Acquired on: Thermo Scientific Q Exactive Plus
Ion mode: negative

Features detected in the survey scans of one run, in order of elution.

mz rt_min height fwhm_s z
624.339 11.66 2.4e6 3 1
553.321 11.68 2.3e6 4 1
667.224 11.68 1.3e6 3 1
513.343 11.68 1.2e6 5 1
393.265 11.71 1.6e6 3 1
711.250 11.71 1.1e6 4 1
405.264 11.78 8.1e7 3 1
451.270 11.78 6.6e7 5 1
811.560 11.78 1.4e7 2 1
531.300 11.78 3.1e6 3 1
490.281 11.78 2.0e6 4 1
473.252 11.78 1.9e6 5 1
468.260 11.78 1.5e6 3 1
427.216 11.79 1.1e6 3 1
537.325 11.80 4.6e6 4 1
556.331 11.82 1.3e6 4 1
146.966 11.83 1.0e6 15 -
449.255 11.85 3.3e6 3 1
556.331 11.88 2.0e6 3 1
408.297 11.89 1.0e6 2 1
329.234 11.92 1.3e6 3 1
471.242 11.95 1.1e7 3 1
310.166 11.95 1.1e6 2 1
112.986 11.97 2.0e6 19 -
495.333 11.97 1.1e6 10 1
146.966 11.98 1.2e6 22 -
453.286 12.00 1.8e7 2 1
407.280 12.00 1.1e6 3 1
294.620 12.05 1.7e6 12 2
553.339 12.08 2.3e6 3 1
286.239 12.08 1.3e6 3 1
483.333 12.09 1.5e7 3 1
190.929 12.09 9.5e5 39 -
549.289 12.11 1.3e6 3 1
581.241 12.11 1.1e6 2 1
497.349 12.13 9.5e5 4 1
427.180 12.14 1.3e6 4 1
515.305 12.17 5.5e6 3 1
437.291 12.18 3.5e6 4 1
465.322 12.18 3.0e6 3 1
